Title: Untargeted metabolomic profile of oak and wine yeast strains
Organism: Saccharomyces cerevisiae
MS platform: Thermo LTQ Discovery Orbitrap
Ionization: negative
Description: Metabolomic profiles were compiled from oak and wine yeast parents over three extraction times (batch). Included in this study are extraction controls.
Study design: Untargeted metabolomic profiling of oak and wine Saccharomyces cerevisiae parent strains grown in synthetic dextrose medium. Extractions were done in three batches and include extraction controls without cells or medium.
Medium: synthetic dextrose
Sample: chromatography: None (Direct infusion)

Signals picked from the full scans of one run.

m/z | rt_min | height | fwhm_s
654.523 | 0.31 | 6.1e4 | 2
163.663 | 0.31 | 5.8e4 | 3
72.747 | 0.31 | 4.9e4 | 5
72.762 | 0.31 | 4.7e4 | 3
326.523 | 0.31 | 4.6e4 | 4
72.753 | 0.31 | 4.0e4 | 3
655.020 | 0.32 | 2.4e5 | 3
326.591 | 0.32 | 6.3e4 | 7
368.108 | 0.32 | 4.2e4 | 7
655.286 | 0.33 | 2.7e5 | 6
163.829 | 0.33 | 9.6e4 | 5
163.818 | 0.33 | 9.4e4 | 5
72.814 | 0.33 | 7.5e4 | 3
72.812 | 0.33 | 6.4e4 | 9
272.837 | 0.33 | 5.6e4 | 9
232.929 | 0.33 | 4.0e4 | 10
655.425 | 0.34 | 4.6e5 | 7
655.552 | 0.34 | 3.4e5 | 2
163.887 | 0.34 | 1.0e5 | 6
163.861 | 0.34 | 8.3e4 | 4
72.836 | 0.34 | 7.9e4 | 5
163.845 | 0.34 | 7.4e4 | 2
72.844 | 0.34 | 5.8e4 | 3
72.841 | 0.34 | 4.3e4 | 6
163.930 | 0.34 | 4.0e4 | 5
115.077 | 0.34 | 3.5e4 | 7
655.111 | 0.34 | 3.2e5 | 3
72.843 | 0.34 | 3.5e4 | 6
307.084 | 0.34 | 3.2e4 | 5
115.017 | 0.35 | 1.5e5 | 11
198.905 | 0.35 | 1.3e5 | 9
163.834 | 0.35 | 9.5e4 | 5
163.880 | 0.35 | 8.0e4 | 3
655.720 | 0.35 | 6.7e4 | 6
72.819 | 0.35 | 6.2e4 | 12
195.716 | 0.35 | 5.7e4 | 5
238.859 | 0.35 | 5.5e4 | 8
72.815 | 0.35 | 5.1e4 | 9
154.916 | 0.35 | 4.9e4 | 15
104.044 | 0.35 | 3.7e4 | 4
190.882 | 0.35 | 3.3e4 | 11
173.105 | 0.35 | 3.2e4 | 5
655.338 | 0.36 | 4.5e5 | 3
326.540 | 0.36 | 7.2e4 | 7
116.960 | 0.36 | 6.7e4 | 11
655.130 | 0.37 | 2.8e5 | 3
654.929 | 0.37 | 2.8e5 | 2
163.747 | 0.37 | 8.7e4 | 2
272.828 | 0.37 | 7.6e4 | 10
72.808 | 0.37 | 6.7e4 | 9
72.773 | 0.37 | 5.9e4 | 7
72.771 | 0.37 | 4.6e4 | 10
190.892 | 0.37 | 3.1e4 | 7
655.516 | 0.38 | 3.2e5 | 3
236.861 | 0.38 | 2.4e5 | 8
157.064 | 0.38 | 1.8e5 | 14
655.560 | 0.38 | 1.6e5 | 4
159.007 | 0.38 | 1.5e5 | 9
655.776 | 0.38 | 1.1e5 | 6
160.950 | 0.38 | 8.7e4 | 8
196.963 | 0.38 | 6.1e4 | 8
163.826 | 0.38 | 5.7e4 | 3
163.901 | 0.38 | 5.4e4 | 8
72.839 | 0.38 | 5.4e4 | 5
72.823 | 0.38 | 5.2e4 | 6
134.926 | 0.38 | 2.7e4 | 5
655.583 | 0.38 | 1.7e5 | 5
163.850 | 0.38 | 8.9e4 | 9
655.803 | 0.38 | 8.7e4 | 6
336.817 | 0.38 | 6.9e4 | 7
163.873 | 0.38 | 6.5e4 | 6
72.829 | 0.38 | 6.0e4 | 12
72.819 | 0.38 | 5.7e4 | 9
163.933 | 0.38 | 3.1e4 | 3
72.857 | 0.38 | 2.8e4 | 5
655.360 | 0.39 | 5.3e5 | 3
163.841 | 0.39 | 1.1e5 | 5
72.816 | 0.39 | 7.3e4 | 21
72.832 | 0.39 | 4.9e4 | 4
326.548 | 0.40 | 1.7e5 | 9
163.864 | 0.40 | 1.2e5 | 2
72.828 | 0.40 | 8.2e4 | 3
72.820 | 0.40 | 6.9e4 | 4
163.892 | 0.40 | 5.6e4 | 6
72.837 | 0.40 | 5.4e4 | 15
655.400 | 0.41 | 3.5e5 | 3
655.231 | 0.41 | 2.7e5 | 7
163.791 | 0.41 | 1.1e5 | 2
654.978 | 0.42 | 3.4e5 | 1
654.946 | 0.42 | 2.9e5 | 4
220.887 | 0.42 | 1.2e5 | 11
163.740 | 0.42 | 7.7e4 | 4
97.030 | 0.42 | 4.4e4 | 13
93.035 | 0.42 | 2.7e4 | 8
163.815 | 0.43 | 8.1e4 | 23
655.020 | 0.43 | 1.8e5 | 3
163.837 | 0.43 | 8.7e4 | 10
72.798 | 0.43 | 6.3e4 | 15
486.177 | 0.43 | 4.0e4 | 2
700.096 | 0.43 | 3.5e4 | 2
163.787 | 0.44 | 9.3e4 | 5
163.756 | 0.44 | 7.3e4 | 4
163.742 | 0.44 | 7.0e4 | 2
163.705 | 0.44 | 6.0e4 | 3
785.946 | 0.44 | 5.0e4 | 20
72.767 | 0.44 | 4.8e4 | 3
72.759 | 0.44 | 4.4e4 | 3
654.923 | 0.45 | 3.6e5 | 4
654.740 | 0.45 | 1.8e5 | 4
163.690 | 0.45 | 5.5e4 | 2
180.989 | 0.45 | 3.1e4 | 13
326.569 | 0.46 | 2.2e5 | 4
655.837 | 0.46 | 1.1e5 | 3
656.023 | 0.46 | 8.6e4 | 2
654.872 | 0.47 | 1.9e5 | 4
654.671 | 0.47 | 1.1e5 | 5
654.714 | 0.47 | 1.0e5 | 5
163.778 | 0.47 | 7.6e4 | 11
326.589 | 0.47 | 6.5e4 | 4
72.765 | 0.47 | 4.8e4 | 2
72.774 | 0.47 | 4.5e4 | 5
163.833 | 0.47 | 8.9e4 | 8
72.799 | 0.47 | 6.6e4 | 2
195.724 | 0.47 | 5.3e4 | 5
655.441 | 0.48 | 4.1e5 | 3
163.868 | 0.48 | 1.2e5 | 3
679.446 | 0.48 | 6.9e4 | 6
163.840 | 0.48 | 6.3e4 | 6
655.537 | 0.49 | 4.0e5 | 3
655.300 | 0.49 | 2.8e5 | 2
655.703 | 0.49 | 2.0e5 | 3
163.907 | 0.49 | 1.0e5 | 3
163.902 | 0.49 | 7.9e4 | 3
72.824 | 0.49 | 7.7e4 | 5
72.848 | 0.49 | 7.5e4 | 3
163.890 | 0.49 | 7.0e4 | 4
72.845 | 0.49 | 6.6e4 | 3
72.831 | 0.49 | 6.1e4 | 8
72.817 | 0.49 | 4.6e4 | 8
72.835 | 0.49 | 4.4e4 | 7
81.640 | 0.49 | 2.3e4 | 8
655.410 | 0.50 | 2.8e5 | 5
163.861 | 0.50 | 8.6e4 | 4
163.873 | 0.50 | 6.8e4 | 6
72.801 | 0.50 | 6.1e4 | 6
72.822 | 0.50 | 5.8e4 | 7
72.833 | 0.50 | 5.1e4 | 6
72.845 | 0.50 | 3.6e4 | 13
655.030 | 0.51 | 2.0e5 | 4
655.681 | 0.51 | 1.6e5 | 2
163.824 | 0.51 | 8.8e4 | 4
700.104 | 0.51 | 3.9e4 | 5
163.845 | 0.51 | 1.0e5 | 4
72.832 | 0.51 | 5.6e4 | 5
198.986 | 0.51 | 3.2e4 | 14
81.644 | 0.51 | 2.6e4 | 5
655.427 | 0.52 | 3.5e5 | 5
655.492 | 0.52 | 3.4e5 | 5
655.846 | 0.52 | 7.7e4 | 5
72.838 | 0.52 | 4.5e4 | 5
137.028 | 0.52 | 3.0e4 | 4
655.273 | 0.53 | 4.8e5 | 1
326.556 | 0.53 | 2.2e5 | 8
163.800 | 0.53 | 1.1e5 | 4
163.854 | 0.53 | 8.4e4 | 15
72.803 | 0.53 | 7.5e4 | 6
163.851 | 0.53 | 6.4e4 | 3
72.822 | 0.53 | 6.1e4 | 17
195.717 | 0.53 | 4.4e4 | 4
326.560 | 0.54 | 2.2e5 | 4
486.185 | 0.54 | 5.4e4 | 5
655.566 | 0.55 | 2.9e5 | 2
655.743 | 0.55 | 2.1e5 | 5
163.883 | 0.55 | 1.0e5 | 13
163.909 | 0.55 | 8.0e4 | 3
72.840 | 0.55 | 7.3e4 | 2
163.898 | 0.55 | 6.9e4 | 5
163.931 | 0.55 | 4.6e4 | 4
81.639 | 0.55 | 2.8e4 | 8
654.942 | 0.55 | 5.7e5 | 2
195.726 | 0.55 | 3.7e4 | 4
654.883 | 0.56 | 3.2e5 | 4
163.700 | 0.56 | 8.5e4 | 5
163.685 | 0.56 | 5.8e4 | 4
486.179 | 0.56 | 4.1e4 | 4
94.981 | 0.56 | 3.6e4 | 8
163.808 | 0.57 | 1.2e5 | 2
163.825 | 0.57 | 1.1e5 | 3
72.803 | 0.57 | 7.2e4 | 8
72.810 | 0.57 | 6.3e4 | 5
72.808 | 0.57 | 5.8e4 | 14
72.795 | 0.57 | 5.3e4 | 11
308.198 | 0.57 | 4.1e4 | 3
72.804 | 0.57 | 4.0e4 | 4
654.775 | 0.58 | 2.1e5 | 2
163.777 | 0.58 | 8.0e4 | 3
115.077 | 0.58 | 4.0e4 | 7
139.017 | 0.58 | 3.6e4 | 4
654.831 | 0.59 | 3.0e5 | 5
163.771 | 0.59 | 1.1e5 | 12
163.635 | 0.59 | 2.5e4 | 2
655.057 | 0.59 | 3.4e5 | 3
163.763 | 0.59 | 1.1e5 | 6
163.782 | 0.59 | 6.6e4 | 9
72.790 | 0.59 | 6.5e4 | 10
163.737 | 0.59 | 5.6e4 | 10
163.679 | 0.59 | 5.1e4 | 5
654.858 | 0.60 | 4.4e5 | 3
655.009 | 0.60 | 3.0e5 | 7
654.525 | 0.60 | 1.6e5 | 3
654.488 | 0.60 | 1.4e5 | 3
72.736 | 0.60 | 2.9e4 | 5
72.737 | 0.61 | 3.2e4 | 4
72.739 | 0.61 | 2.8e4 | 3
654.797 | 0.62 | 3.1e5 | 5
654.631 | 0.62 | 3.0e5 | 3
163.676 | 0.62 | 1.0e5 | 2
163.639 | 0.62 | 5.8e4 | 6
72.740 | 0.62 | 5.7e4 | 5
72.747 | 0.62 | 4.4e4 | 6
72.744 | 0.62 | 4.3e4 | 7
163.627 | 0.62 | 3.8e4 | 4
72.721 | 0.62 | 2.5e4 | 4
163.774 | 0.63 | 9.1e4 | 6
679.450 | 0.63 | 5.8e4 | 3
326.594 | 0.63 | 5.6e4 | 3
72.778 | 0.63 | 9.5e4 | 4
419.449 | 0.63 | 3.9e4 | 3
654.497 | 0.64 | 1.9e5 | 2
655.264 | 0.65 | 3.5e5 | 5
326.561 | 0.65 | 2.0e5 | 4
655.425 | 0.65 | 1.2e5 | 4
163.794 | 0.65 | 8.6e4 | 5
163.830 | 0.65 | 7.9e4 | 6
72.819 | 0.65 | 5.5e4 | 3
203.093 | 0.65 | 3.0e4 | 3
99.043 | 0.65 | 2.8e4 | 4
655.048 | 0.66 | 3.4e5 | 4
163.821 | 0.66 | 7.3e4 | 4
163.788 | 0.66 | 6.2e4 | 4
654.954 | 0.67 | 4.1e5 | 2
654.886 | 0.67 | 2.6e5 | 3
655.433 | 0.67 | 7.5e4 | 6
93.035 | 0.67 | 3.2e4 | 7
655.170 | 0.67 | 3.0e5 | 3
654.769 | 0.67 | 2.0e5 | 4
72.820 | 0.67 | 4.3e4 | 6
163.869 | 0.68 | 3.8e4 | 4
163.783 | 0.69 | 8.5e4 | 2
163.838 | 0.69 | 5.1e4 | 6
163.699 | 0.70 | 6.9e4 | 2
326.576 | 0.70 | 4.3e4 | 4
163.652 | 0.71 | 8.4e4 | 3
654.827 | 0.74 | 2.6e5 | 2
